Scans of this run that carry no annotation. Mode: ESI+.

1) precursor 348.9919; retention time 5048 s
strong (>30%): 331.2630 267.0149 289.2401 291.1317
medium (5-30%): 307.3832 332.3042 313.2431 305.2397 303.2665 330.3939 321.2549 261.0800 187.0087 290.2466 219.2013 277.1845 306.1732 249.1587

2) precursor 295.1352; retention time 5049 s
strong (>30%): 277.1820 237.0294 235.0797
medium (5-30%): 278.1667 179.0263 253.1553 149.1046 259.1616 221.1520 251.1594 207.1514 181.0415 233.2181 249.2802 276.3206 193.1402 164.9988 157.0970

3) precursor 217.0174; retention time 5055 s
strong (>30%): 157.0518 199.0756 173.1037
medium (5-30%): 155.0909 175.1837 157.9946 115.0217 107.0074 155.9911 169.9872
weak (<5%): 114.1291 83.0870 174.1515 183.0483 135.0644 159.1213 162.1182 175.9637

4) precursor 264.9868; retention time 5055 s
strong (>30%): 222.9769 264.9871
medium (5-30%): 223.9784 221.9928 247.2423
weak (<5%): 224.9788 247.9724 97.1010 135.1168 109.1011 95.0853

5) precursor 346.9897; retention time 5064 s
strong (>30%): 104.9922 286.9770
medium (5-30%): 177.0165 207.9570 177.0525 243.2061 343.0601

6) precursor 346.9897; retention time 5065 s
strong (>30%): 329.2534 289.1765 287.1553 265.0189
medium (5-30%): 330.2205 261.2270 328.3454 262.0322 186.9827 285.2299 291.2131 209.1038 277.2237 305.0959 275.1954 259.1926 203.2205 177.1596

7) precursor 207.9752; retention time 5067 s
strong (>30%): 191.0862 190.1734 162.1600 180.2159 121.1355
medium (5-30%): 123.1030 148.0636 137.0012 179.1479 147.0945 163.1400 111.1331 161.0818 125.0528 109.1311 69.0123 86.0762 152.0615

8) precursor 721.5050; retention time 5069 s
strong (>30%): 184.0732
medium (5-30%): 400.9976 185.0768 241.8590 92.0731 657.4116 631.1602
weak (<5%): 419.0585 400.6533 241.3007

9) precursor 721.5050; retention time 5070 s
strong (>30%): 703.6163 661.3931 184.0232 704.5535 663.4327 636.2465
medium (5-30%): 702.7087 637.2151 685.4559 639.3695 686.4984 397.2198 597.6332 633.4294 465.3002 664.3757 662.3336 677.5214

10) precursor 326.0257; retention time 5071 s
strong (>30%): 266.9866 224.9791
medium (5-30%): 223.9948 267.0109 249.9743 98.9840 266.0055 267.9931
weak (<5%): 233.0365 163.0343 174.9924 153.0703 197.0788

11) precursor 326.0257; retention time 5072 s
strong (>30%): 267.0303
medium (5-30%): 251.0005 309.2573 197.0002 245.0367 253.2026 269.0927 266.0452 195.0968 285.3242
weak (<5%): 137.0305 174.9780 310.1690 163.0419 221.1230 89.0684 239.2068 133.0803

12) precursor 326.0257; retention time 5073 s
strong (>30%): 265.9703 308.3267
medium (5-30%): 266.9680 307.3179 309.2344 265.1156 268.1682
weak (<5%): 298.2944 251.1571 281.3277 284.2196 244.0557 194.1735 252.1841 241.2298 180.9965 212.1909 291.3106

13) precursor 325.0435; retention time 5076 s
strong (>30%): 264.9771 307.2133 265.9555 267.0946
medium (5-30%): 306.2493 289.2436 308.1911 279.2974 283.2823 251.1313 243.0166 237.2029 181.0180 197.1449
weak (<5%): 167.0475 209.0844 111.0696 282.1015

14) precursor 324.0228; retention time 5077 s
strong (>30%): 306.2207 264.0461 264.9862 305.2172 307.1519
medium (5-30%): 239.0954 282.3162 266.0013 179.9990 179.0541 281.1247 136.9978 235.1311 262.1756 280.1962 261.2231 289.2371 278.1965

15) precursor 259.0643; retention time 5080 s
strong (>30%): 217.0842 241.1483 156.9334 177.0064
medium (5-30%): 242.1744 184.9910 215.1519 216.1873 201.1265 199.0386 137.1234 163.1317 198.2200 135.1013
weak (<5%): 218.0104 203.1934 172.9189 223.1195

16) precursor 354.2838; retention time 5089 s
strong (>30%): 103.0217 175.1034 337.2929
medium (5-30%): 336.2891
weak (<5%): 294.2413 296.1434 311.2493 269.0846 295.1837 239.9005 222.2718 272.2066 267.2071 308.3094 298.3220

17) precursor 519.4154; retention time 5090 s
strong (>30%): 501.5768 459.3501 502.5151
medium (5-30%): 461.3690 460.4234 433.9585 457.4008 437.3096 401.0724 483.3913 443.3379 431.4226 435.3382 445.3687 475.4610 371.4058 253.2339 387.3094

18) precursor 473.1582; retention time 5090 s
strong (>30%): 195.0361 417.2193 361.1564
medium (5-30%): 237.0835 116.9678 305.0945 104.9918 296.9412 103.0752 227.0429 195.1002 350.4030 270.1252
weak (<5%): 100.0238 397.2059 232.1180 467.1332 346.9012

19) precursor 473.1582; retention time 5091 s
strong (>30%): 236.9889 417.2079
medium (5-30%): 455.3574 413.1934 415.1614 388.1218 456.2914 391.1896 195.1188 429.3690
weak (<5%): 385.1368 411.1843 416.1726 269.0575 399.2915 329.1538 430.2034 341.2169

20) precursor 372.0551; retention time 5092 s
strong (>30%): 228.9016
medium (5-30%): 315.0113
weak (<5%): 138.9928 104.9922 314.0026 297.9855 120.9819 298.9799 162.0087

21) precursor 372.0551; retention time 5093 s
strong (>30%): 314.0420
medium (5-30%): 315.0189 354.3003 287.0834 289.9952 353.3266 355.3385
weak (<5%): 290.9725 312.1076 268.2847 311.2100 356.2064

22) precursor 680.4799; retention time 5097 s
strong (>30%): 662.5673 663.6146 620.3893 595.2618
medium (5-30%): 623.3899 624.5017 596.2189 621.4727 645.4402 622.5103 598.4175 568.2950 578.5662 584.5665 599.2346 492.4076 606.7106 636.3698

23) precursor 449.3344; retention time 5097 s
strong (>30%): 179.0275 150.0268 138.0003 398.9741 299.6786 263.1252 256.1765 212.0024 184.1183 100.0054 126.1074 307.0237 176.0346

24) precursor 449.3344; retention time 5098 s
strong (>30%): 431.4308 389.2664
medium (5-30%): 141.1093 391.2775 291.1883 432.3648 290.1810 142.1526 413.4352 309.2309 390.1887 308.2657 367.2220 365.2204 405.2300 289.1544 99.0969 361.2965

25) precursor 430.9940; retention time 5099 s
strong (>30%): 98.9839 311.2946 104.9922
medium (5-30%): 208.9531 312.2971 210.9501 316.9251
weak (<5%): 344.6721 123.0793 237.9381 177.1687 292.0799 193.7729 112.8457

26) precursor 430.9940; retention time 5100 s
strong (>30%): 320.9640 311.3365 413.3866 349.0349 318.9845 371.2087 237.1574
medium (5-30%): 343.1011 373.1226 412.4866 104.9875 414.3427 208.9832 346.0721 387.2961 388.3369 395.1770 360.9781

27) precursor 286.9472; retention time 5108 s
strong (>30%): 104.9921
medium (5-30%): 177.0675
weak (<5%): 205.0448 160.9763 162.9735 222.8728

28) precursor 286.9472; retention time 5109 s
strong (>30%): 104.9315 269.1015
medium (5-30%): 268.1788 205.0392 229.0068 227.0361 241.1301 244.9759 259.2470 185.0432 137.0768 243.2278 244.0820 270.1871 226.1517
weak (<5%): 228.0542 222.9386 209.1098

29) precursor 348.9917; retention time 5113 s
strong (>30%): 184.9858 288.9827 104.9921
medium (5-30%): 109.1007 320.9367 331.2544 189.8699 151.0338 230.7920 170.8277 278.2372

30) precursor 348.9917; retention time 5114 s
strong (>30%): 331.3214 288.9827
medium (5-30%): 267.0478 307.0784 303.3583 291.2643 313.2936 332.3668 287.3298 321.3952 263.1913 251.1710 186.9538 261.2339
weak (<5%): 185.1070 195.1096 179.1984 233.1606

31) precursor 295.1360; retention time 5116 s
strong (>30%): 277.1998 237.0767
medium (5-30%): 235.2361 249.1523 278.2886 179.0360 259.2463 276.2809 251.2337 253.0862 221.1679 207.1292
weak (<5%): 177.0651 231.1171 236.2538 123.1088 252.2063 238.1664

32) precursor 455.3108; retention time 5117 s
strong (>30%): 437.3854 395.2634 371.2600 373.2181 397.2319
medium (5-30%): 329.2941 367.2678 325.1773 315.2159 370.1964 396.2618 381.3390 438.4854 359.1231 267.1365 209.1039 323.2867 423.3927

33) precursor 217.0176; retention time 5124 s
strong (>30%): 157.0738 199.0412 173.0463 155.1051
medium (5-30%): 157.9203 59.0800 176.0136 111.0197 159.0971 115.0625 175.1340
weak (<5%): 113.1400 119.0790 129.0294 114.0532 187.1982 135.0784 181.0107

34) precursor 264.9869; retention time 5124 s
strong (>30%): 222.9769 264.9871
medium (5-30%): 223.9784 221.9929 247.2424
weak (<5%): 224.9790 97.1010 247.9720

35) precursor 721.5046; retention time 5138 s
strong (>30%): 184.0733
medium (5-30%): 400.9959 185.0768 275.9734 419.0695 116.0692 592.9376 175.9766 324.0956 461.0876 600.9491
weak (<5%): 183.0318 511.4769 433.0607 207.8498 433.0301

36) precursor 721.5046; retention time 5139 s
strong (>30%): 703.7700 661.5167 639.3145 183.9898
medium (5-30%): 702.7217 663.5480 704.7490 636.6345 659.9157 635.7641 677.8222 691.6124 662.4155 685.5570 532.5963 640.3303 637.5115 664.3323

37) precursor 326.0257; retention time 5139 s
strong (>30%): 266.9896 266.0061 224.9791
medium (5-30%): 223.9785
weak (<5%): 222.9940 265.0052

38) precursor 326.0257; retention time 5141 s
strong (>30%): 266.0071 308.2557 267.0360
medium (5-30%): 307.3381 309.3287 265.2354 280.2054
weak (<5%): 268.1563 241.2041 252.1956 211.2177 284.2410 249.1269 279.3490 244.1191 263.1227 290.2451 291.2974

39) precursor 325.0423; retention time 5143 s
strong (>30%): 265.0427 307.3249
medium (5-30%): 306.2511 266.0318 267.0666 289.2979 243.0946 279.2263 193.0630 251.1715 181.0783 263.3090 237.2321 164.9156 283.1326 308.2751 137.0410 281.1789

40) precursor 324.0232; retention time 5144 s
strong (>30%): 306.2387 264.0647 264.9776 305.2406
medium (5-30%): 307.2118 239.0304 282.1828 266.0084 263.1447 179.0607 180.1321 289.2920 267.1237 250.1867 261.2581 280.1908 279.3168 209.0206

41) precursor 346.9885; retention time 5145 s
strong (>30%): 104.9923 286.9791
medium (5-30%): 329.1685 313.1802 294.1538 291.0773 222.7965 329.2119 201.0196 203.1005 218.1938 95.1266

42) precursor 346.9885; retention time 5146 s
strong (>30%): 329.3154 287.1189 289.0506
medium (5-30%): 311.1680 303.2571 163.0172 161.0399 330.0958 305.1508 177.0236 319.3417 285.2119 345.1854 273.2372 232.9723 203.0299 186.9572 301.2892

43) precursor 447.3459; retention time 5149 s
strong (>30%): 289.0973 141.0090 307.1490
medium (5-30%): 85.0253 99.0527 148.9229 429.3604
weak (<5%): 387.1410 431.1527 287.8674 389.2222 83.0847

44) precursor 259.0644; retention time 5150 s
strong (>30%): 217.1209 241.0469 156.9792 199.1829
medium (5-30%): 177.2125 216.2379 242.1538 161.1564 189.2179 181.0908 213.1639 215.0999 203.0609 175.1226 182.2084 185.0996 201.0683
weak (<5%): 135.0693

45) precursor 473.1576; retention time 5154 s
strong (>30%): 417.2192 195.0361 237.0833
medium (5-30%): 361.1560 104.9921 296.9463 103.0753 255.1190 385.2168
weak (<5%): 299.3630 274.0163 368.7783 101.8906 124.8973 300.2272 173.0762

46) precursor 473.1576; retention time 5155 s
strong (>30%): 237.0115 417.2435 455.4094
medium (5-30%): 413.2340 415.2274 391.1552 456.3928 194.9937 429.3238
weak (<5%): 389.1307 286.9739 387.8896 330.2561 454.4906 437.2388 414.2818 397.2690 431.2159

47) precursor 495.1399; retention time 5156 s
strong (>30%): 259.0650 439.2036
medium (5-30%): 383.1408

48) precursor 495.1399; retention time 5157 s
strong (>30%): 259.0690 439.2694
medium (5-30%): 477.4285 435.4006 413.1391 437.3004 476.5142
weak (<5%): 410.0558 383.3016 478.4197 407.3991 433.3855

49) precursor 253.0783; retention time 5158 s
strong (>30%): 210.9901 235.1588 192.9805
medium (5-30%): 196.1172 236.1655 169.0501 195.0623 217.1779 138.1084 178.1146 207.1801
weak (<5%): 123.1397 194.0433 151.0092 179.1356 197.0226 210.1856 165.1749

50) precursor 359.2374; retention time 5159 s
strong (>30%): 341.1751 317.2226
medium (5-30%): 342.2447 299.1588 301.2444 323.2854 271.2326 275.2848 300.1353 302.3634 211.0680 278.0592 177.0462 279.2707 291.0844 272.2476 253.2675 350.7477

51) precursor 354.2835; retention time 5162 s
strong (>30%): 102.9712 174.9990 337.2732
medium (5-30%): 336.1855 268.8743 294.0780
weak (<5%): 312.2163 295.0366 272.1702 318.0756 310.1860 182.9812 319.2630 265.9977

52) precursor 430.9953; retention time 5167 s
strong (>30%): 98.9840 311.2946 104.9922
medium (5-30%): 208.9530 312.2981 210.9507 316.9255
weak (<5%): 227.0401 184.9869 343.0158 171.0367 403.9821 109.1009 205.1668 148.9025 217.8456 207.8080 107.1085

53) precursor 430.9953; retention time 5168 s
strong (>30%): 311.3233 320.9493 413.3501 349.0556 318.9629 237.0564 373.1859
medium (5-30%): 371.2210 412.3933 312.3270 105.0420 343.1963 208.9921 395.3532 342.1666 414.4084 389.2244 372.3301

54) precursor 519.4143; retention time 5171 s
strong (>30%): 501.4591 459.3335
medium (5-30%): 502.5259 461.3907 437.2846 475.3123 434.9959 445.2867 460.2408 457.4909 434.1796 483.5770 433.3823 473.5492 333.3361 431.5183 311.3344 355.0708

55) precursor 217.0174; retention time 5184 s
strong (>30%): 157.0363 199.1004 155.0743 173.0139
medium (5-30%): 174.9926 157.9550 111.1061 198.2312 146.9927 175.9888 174.0042 161.9566
weak (<5%): 115.0397 135.0157 114.0422 159.0309 181.0436 129.0510

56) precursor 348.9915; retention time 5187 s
strong (>30%): 184.9850 288.9824 104.9926
medium (5-30%): 289.1347 330.2000 147.1163 222.9811 198.8959

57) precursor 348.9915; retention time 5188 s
strong (>30%): 331.2890 291.1993
medium (5-30%): 289.2012 267.0148 261.2181 330.4054 163.1582 305.2854 195.1230 307.1607 321.2964 303.3220 179.0178 187.0129 253.2955 340.7348 221.2422 332.3685

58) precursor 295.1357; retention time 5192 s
strong (>30%): 277.1781
medium (5-30%): 237.0678 235.0820 278.1741 253.0916 221.2039 259.2191 207.2157 179.0703 249.1880 217.2320
weak (<5%): 193.1199 137.0443 122.9762 219.1068 236.0989 151.1441 239.0921

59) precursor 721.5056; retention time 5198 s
strong (>30%): 184.0732
medium (5-30%): 185.0781 400.9992 625.4242 343.8620 538.7813 552.7089 671.1277 203.9009 589.9380 260.7427

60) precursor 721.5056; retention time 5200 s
strong (>30%): 703.6299 661.3275 663.3568 704.6404 702.7377 639.3029
medium (5-30%): 637.1228 636.0837 183.9711 677.6052 547.4329 483.4683 685.5935 575.5090 679.7568 678.5480 605.3621 532.4006

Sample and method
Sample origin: Homo sapiens
MS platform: LTQ Orbitrap Velos
Preparation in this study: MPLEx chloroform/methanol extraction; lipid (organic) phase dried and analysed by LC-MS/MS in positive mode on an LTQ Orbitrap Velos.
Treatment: mock infection
Method: lipidomics, positive mode
Time: 12 hours
Material: Calu-3 2B4 cells
Data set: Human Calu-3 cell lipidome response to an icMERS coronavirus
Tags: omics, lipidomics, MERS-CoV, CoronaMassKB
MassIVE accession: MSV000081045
